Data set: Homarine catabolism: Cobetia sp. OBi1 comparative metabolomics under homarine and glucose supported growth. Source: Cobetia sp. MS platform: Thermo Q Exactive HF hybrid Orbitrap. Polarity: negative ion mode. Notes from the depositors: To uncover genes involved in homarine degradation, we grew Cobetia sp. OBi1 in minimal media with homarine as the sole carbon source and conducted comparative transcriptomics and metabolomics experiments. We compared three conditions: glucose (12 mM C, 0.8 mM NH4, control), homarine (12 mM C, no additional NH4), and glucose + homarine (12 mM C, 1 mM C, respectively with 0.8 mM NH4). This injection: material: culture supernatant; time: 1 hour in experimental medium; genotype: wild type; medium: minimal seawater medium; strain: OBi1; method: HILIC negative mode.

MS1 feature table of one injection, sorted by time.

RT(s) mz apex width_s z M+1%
824 190.073 2.0e5 13 - -
824 288.950 1.9e5 13 - -
824 119.024 1.9e5 16 - -
824 146.072 1.8e5 22 - -
824 202.073 1.6e5 21 - -
824 133.040 1.5e5 6 - -
824 184.063 1.4e5 5 - -
824 216.089 1.4e5 20 - -
824 119.061 1.3e5 22 - -
824 161.083 1.2e5 9 - -
824 156.056 1.2e5 25 - -
824 174.067 1.0e5 18 - -
824 284.268 1.0e5 16 - -
824 147.030 9.5e4 17 - -
824 283.630 8.2e4 13 - -
824 112.039 8.1e4 9 - -
824 142.040 6.8e4 9 - -
825 210.972 2.4e5 12 - -
825 160.051 1.9e5 8 - -
825 184.991 1.8e5 15 - -
825 151.062 8.8e4 21 - -
825 135.035 7.6e4 24 - -
825 99.008 7.0e4 12 - -
825 151.051 6.8e4 12 - -
825 287.954 6.3e4 12 - -
827 262.954 1.3e5 12 - -
827 203.056 8.4e4 7 - -
827 239.105 5.2e4 8 - -
828 114.994 1.8e5 14 - -
829 117.928 7.3e4 18 - -
829 239.088 5.6e4 6 - -
830 230.997 2.9e5 17 - -
830 123.932 5.7e4 7 - -
831 270.926 3.0e5 6 - -
831 252.915 2.4e5 5 - -
831 336.859 1.9e5 9 - -
831 134.915 7.4e4 11 - -
831 216.897 1.1e5 7 - -
831 238.891 1.1e5 15 - -
831 71.013 9.7e4 22 - -
831 212.017 9.3e4 14 - -
833 61.001 3.9e5 77 - -
833 152.917 2.1e5 28 - -
833 528.952 1.6e5 18 - -
833 314.865 1.2e5 15 - -
833 110.043 1.2e5 44 - -
834 214.080 4.4e5 72 - -
835 218.944 1.2e5 6 - -
835 112.039 1.1e5 6 - -
835 61.027 1.0e5 34 - -
835 138.030 9.0e4 10 - -
835 124.024 7.2e4 14 - -
836 65.997 3.4e5 8 - -
836 108.019 3.0e5 8 - -
836 147.067 2.9e5 8 - -
836 97.963 1.7e5 16 - -
836 184.063 1.6e5 7 - -
836 164.046 1.5e5 17 - -
836 166.062 1.4e5 9 - -
836 120.019 1.3e5 29 - -
836 200.997 1.2e5 37 - -
836 104.024 1.1e5 8 - -
836 210.079 8.8e4 6 - -
837 191.057 9.3e4 23 - -
838 66.009 5.0e5 8 - -
838 76.003 1.8e5 10 - -
838 254.895 1.6e5 12 - -
838 227.131 1.5e5 16 - -
838 236.884 1.1e5 7 - -
839 123.055 5.1e5 17 - -
839 107.024 4.3e5 10 - -
839 111.055 4.3e5 9 - -
839 110.035 3.7e5 10 - -
839 76.987 2.0e5 9 - -
839 137.035 2.0e5 14 - -
839 96.712 1.4e5 14 - -
839 152.046 1.4e5 11 - -
839 227.128 1.3e5 70 - -
839 139.051 1.2e5 37 - -
839 140.046 1.2e5 34 - -
839 188.057 1.1e5 9 - -
839 97.207 1.0e5 12 - -
839 161.083 9.9e4 12 - -
839 506.970 9.2e4 13 - -
839 165.078 8.9e4 11 - -
839 110.024 8.3e4 48 - -
840 79.956 3.5e5 15 - -
840 684.973 1.0e5 15 - -
841 196.931 3.6e5 12 - -
841 176.916 2.2e5 11 - -
841 314.877 1.8e5 16 - -
841 218.905 1.1e5 13 - -
841 102.055 7.6e4 27 - -
842 195.927 3.0e5 13 - -
842 96.984 8.5e4 47 - -
843 259.840 3.3e5 12 - -
843 89.023 1.4e5 34 - -
843 216.897 9.0e4 11 - -
843 232.875 7.9e4 10 - -
844 61.009 1.4e5 23 - -
844 101.035 8.5e4 21 - -
845 409.002 2.9e5 21 - -
845 89.013 1.2e5 10 - -
845 121.044 1.2e5 20 - -
845 492.880 9.9e4 7 - -
846 374.900 1.4e5 7 - -
846 330.843 1.2e5 18 - -
846 206.163 7.1e4 11 - -
846 136.948 6.9e4 13 - -
847 136.939 1.6e5 30 - -
847 218.945 1.2e5 6 - -
848 270.926 3.7e5 7 - -
848 252.915 2.3e5 5 - -
848 238.891 1.3e5 7 - -
848 166.965 9.9e4 6 - -
848 348.904 8.3e4 4 - -
849 194.906 3.4e5 76 - -
849 210.078 8.8e4 7 - -
849 134.915 7.8e4 11 - -
849 283.630 7.3e4 11 - -
849 115.003 6.5e4 12 - -
850 158.934 1.7e5 13 - -
850 61.027 9.1e4 31 - -
850 61.009 1.1e5 28 - -
850 272.884 9.8e4 13 - -
850 159.011 9.2e4 117 - -
850 192.910 8.4e4 10 - -
851 235.954 6.2e4 12 - -
851 123.008 5.3e4 6 - -
853 237.125 9.7e4 33 - -
853 107.024 3.8e5 19 - -
853 97.040 2.9e5 28 - -
853 76.987 1.5e5 31 - -
853 94.004 1.1e5 4 - -
853 151.062 8.9e4 4 - -
853 176.932 8.7e4 12 - -
853 151.051 6.4e4 8 - -
854 134.072 1.6e5 5 - -
854 160.062 8.9e4 15 - -
854 98.035 7.8e4 27 - -
854 116.034 7.1e4 6 - -
854 118.008 5.4e4 10 - -
855 169.051 6.8e4 20 - -
855 173.957 6.5e4 23 - -
855 146.055 5.6e4 13 - -
856 293.177 8.1e4 12 - -
856 224.906 6.8e4 16 - -
856 336.899 6.6e4 11 - -
857 191.094 8.0e4 12 - -
857 239.088 7.7e4 17 - -
857 249.970 6.9e4 16 - -
857 339.201 5.6e4 8 - -
858 320.896 6.1e4 10 - -
859 61.017 6.7e4 13 - -
861 276.932 5.4e4 10 - -
862 224.039 7.3e4 7 - -
863 108.019 3.2e5 10 - -
863 121.040 3.0e5 10 - -
863 125.035 2.8e5 12 - -
863 152.046 1.9e5 9 - -
863 139.051 1.6e5 12 - -
863 140.046 1.6e5 26 - -
863 135.056 1.4e5 10 - -
863 104.024 1.4e5 7 - -
863 150.030 1.3e5 17 - -
863 200.094 1.3e5 23 - -
863 94.004 1.3e5 14 - -
863 123.019 1.1e5 27 - -
863 135.030 1.0e5 14 - -
863 179.057 9.8e4 19 - -
863 137.046 9.3e4 8 - -
863 115.014 8.9e4 31 - -
863 152.035 8.1e4 22 - -
863 180.078 7.6e4 7 - -
863 227.132 7.1e4 7 - -
863 165.041 6.6e4 24 - -
863 158.035 6.1e4 13 - -
864 93.019 7.2e4 12 - -
864 111.937 6.7e4 25 - -
864 188.939 6.2e4 20 - -
865 76.003 1.6e5 23 - -
865 138.030 1.4e5 17 - -
865 84.019 1.3e5 20 - -
865 107.037 8.0e4 16 - -
865 220.936 5.1e4 7 - -
866 65.997 4.0e5 7 - -
866 67.029 2.4e5 7 - -
866 154.947 1.9e5 70 - -
866 164.082 8.3e4 21 - -
867 191.057 1.4e5 14 - -
867 178.062 1.3e5 23 - -
867 119.061 1.1e5 39 - -
867 158.072 8.6e4 8 - -
867 196.063 8.2e4 15 - -
867 200.058 7.9e4 14 - -
867 230.105 6.4e4 16 - -
867 186.933 6.0e4 17 - -
867 85.040 5.4e4 6 - -
867 215.083 5.1e4 14 - -
868 139.975 5.3e4 8 - -
869 238.095 1.4e5 25 - -
870 235.122 1.1e5 42 - -
870 239.088 5.8e4 13 - -
871 283.630 7.7e4 23 - -
871 189.041 5.4e4 13 - -
873 186.078 4.2e5 7 - -
873 175.062 4.1e5 7 - -
873 162.067 3.9e5 11 - -
873 177.078 3.7e5 6 - -
873 95.979 3.5e5 148 - -
873 147.067 3.3e5 40 - -
873 138.067 3.2e5 9 - -
873 187.062 2.7e5 6 - -
873 161.046 2.6e5 4 - -
873 146.035 2.5e5 4 - -
873 198.078 2.5e5 13 - -
873 116.025 2.5e5 8 - -
873 173.047 2.4e5 9 - -
873 146.072 2.4e5 17 - -
873 202.073 2.4e5 8 - -
873 133.040 2.1e5 6 - -
873 160.051 2.1e5 6 - -
873 201.078 2.0e5 5 - -
873 183.067 2.0e5 7 - -
873 216.089 1.8e5 5 - -
873 184.063 1.6e5 15 - -
873 158.047 1.5e5 14 - -
873 166.062 1.5e5 25 - -
873 135.067 1.3e5 13 - -
873 243.100 1.3e5 9 - -
873 203.094 1.3e5 47 - -
873 228.089 1.2e5 19 - -
873 156.056 1.2e5 23 - -
873 133.059 1.2e5 14 - -
873 188.057 1.1e5 25 - -
873 120.019 1.1e5 39 - -
873 174.067 1.0e5 30 - -
873 174.078 1.0e5 34 - -
873 159.030 9.2e4 15 - -
873 176.083 8.2e4 13 - -
873 93.019 7.4e4 15 - -
873 151.062 7.3e4 19 - -
873 246.930 6.9e4 28 - -
874 210.079 1.2e5 23 - -
874 127.050 1.1e5 15 - -
874 225.090 9.6e4 23 - -
874 112.039 6.4e4 32 - -
875 69.008 1.7e5 11 - -
875 191.094 9.8e4 22 - -
875 104.024 6.6e4 7 - -
875 122.035 3.5e5 5 - -
875 113.024 5.9e4 13 - -
876 165.078 1.1e5 33 - -
877 61.009 1.0e5 11 - -
877 198.023 6.5e4 8 - -
877 185.010 6.4e4 7 - -
878 195.992 1.1e5 23 - -
878 209.009 6.2e4 10 - -
879 115.003 7.2e4 19 - -
879 102.055 7.1e4 8 - -
880 136.948 9.4e4 76 - -
880 146.024 9.2e4 52 - -
880 196.063 9.0e4 15 - -
880 143.071 6.4e4 17 - -
881 336.899 9.5e4 30 - -
881 328.926 7.1e4 16 - -
881 126.030 5.6e4 8 - -
882 104.024 9.8e4 12 - -
882 123.019 8.4e4 13 - -
882 79.029 7.4e4 10 - -
882 188.058 7.3e4 10 - -
882 99.008 7.0e4 40 - -
882 162.078 6.6e4 7 - -
883 122.035 4.4e5 14 - -
883 90.009 3.1e5 5 - -
883 93.008 2.0e5 6 - -
883 119.024 1.6e5 23 - -
883 133.040 1.3e5 12 - -
883 206.163 7.6e4 29 - -
884 200.094 9.4e4 9 - -
884 174.067 8.5e4 12 - -
884 172.071 8.0e4 10 - -
884 193.073 7.5e4 11 - -
884 137.046 7.3e4 5 - -
884 111.937 6.8e4 10 - -
884 243.100 6.7e4 10 - -
884 151.051 6.6e4 7 - -
884 158.035 6.2e4 8 - -
884 262.908 5.8e4 8 - -
885 61.001 3.3e5 55 - -
885 142.040 6.7e4 10 - -
885 188.939 6.4e4 11 - -
886 293.177 7.7e4 20 - -
886 240.871 7.3e4 14 - -
886 110.024 6.0e4 11 - -
887 133.059 9.0e4 14 - -
887 177.041 6.6e4 10 - -
887 239.105 5.9e4 12 - -
888 237.125 8.7e4 24 - -
888 112.014 5.5e4 12 - -
889 156.056 8.3e4 10 - -
889 164.082 8.1e4 6 - -
889 75.993 5.3e4 16 - -
890 135.056 1.5e5 14 - -
890 135.030 8.8e4 24 - -
890 200.057 7.3e4 9 - -
892 98.035 8.8e4 13 - -
892 84.027 6.5e4 11 - -
893 198.023 5.1e4 15 - -
893 63.961 5.1e4 12 - -
894 173.957 6.9e4 13 - -
895 185.010 8.2e4 24 - -
895 61.017 7.3e4 10 - -
898 328.926 8.2e4 12 - -
898 114.934 7.3e4 14 - -
898 280.905 6.4e4 7 - -
898 186.933 5.9e4 12 - -
899 135.035 6.1e4 17 - -
899 124.031 5.1e4 7 - -
900 220.936 7.9e4 25 - -
900 158.072 7.7e4 17 - -
900 165.078 7.4e4 8 - -
900 82.960 7.3e4 22 - -
901 195.906 6.4e4 12 - -
902 122.035 4.8e5 9 - -
902 171.067 4.1e5 16 - -
902 127.051 1.2e5 11 - -
902 184.063 1.2e5 13 - -
902 110.024 7.4e4 14 - -
902 96.984 6.4e4 11 - -
902 112.985 5.8e4 5 - -
903 131.036 4.6e5 10 - -
903 61.009 1.5e5 28 - -
903 110.043 1.3e5 11 - -
903 325.185 1.1e5 60 - -
903 203.094 9.3e4 11 - -
903 135.030 7.4e4 11 - -
903 113.024 5.3e4 9 - -
904 201.078 1.3e5 14 - -
904 119.061 1.0e5 8 - -
904 228.089 8.7e4 23 - -
904 212.132 7.1e4 8 - -
905 173.957 7.3e4 27 - -
905 250.948 6.9e4 19 - -
906 147.067 2.5e5 14 - -
906 117.928 1.0e5 110 - -
906 174.067 9.1e4 14 - -
906 76.990 6.6e4 9 - -
907 66.009 3.8e5 7 - -
907 76.987 1.3e5 6 - -
907 200.094 6.7e4 11 - -
907 61.005 5.8e4 17 - -
908 107.037 7.6e4 19 - -
908 152.035 6.5e4 34 - -
908 280.905 5.5e4 7 - -
909 107.024 3.6e5 8 - -
909 108.019 2.9e5 13 - -
909 161.046 1.9e5 5 - -
909 98.035 1.5e5 16 - -
909 76.003 1.2e5 13 - -
909 123.019 9.5e4 14 - -
909 120.019 9.1e4 7 - -
909 135.067 8.6e4 14 - -
909 84.027 6.8e4 6 - -
909 146.024 6.7e4 30 - -
909 204.089 6.6e4 14 - -
909 93.018 6.5e4 13 - -
909 154.062 5.2e4 11 - -
909 141.066 5.0e4 5 - -
910 215.083 6.5e4 13 - -
911 112.985 5.8e4 19 - -
912 71.013 8.4e4 132 - -
912 75.994 6.3e4 9 - -
914 118.008 8.7e4 51 - -
914 198.023 5.5e4 10 - -
915 178.062 9.3e4 10 - -
915 96.984 6.2e4 8 - -
916 186.933 6.8e4 23 - -
917 198.954 1.5e5 119 - -
917 138.030 9.3e4 32 - -
917 76.990 6.5e4 20 - -
918 61.027 9.6e4 63 - -
918 200.094 6.7e4 9 - -
918 272.884 5.7e4 8 - -
919 160.062 8.9e4 9 - -
919 158.047 8.5e4 10 - -
920 110.043 1.1e5 14 - -
920 227.131 8.6e4 16 - -
920 249.970 6.2e4 17 - -
920 239.088 5.7e4 13 - -
921 108.039 9.9e4 12 - -
921 203.094 9.2e4 8 - -
921 146.055 9.1e4 14 - -
921 119.061 8.4e4 14 - -
921 120.019 8.0e4 10 - -
921 174.078 7.8e4 16 - -
921 176.046 6.9e4 12 - -
921 159.030 6.9e4 9 - -
921 116.034 6.6e4 11 - -
921 229.084 5.7e4 11 - -
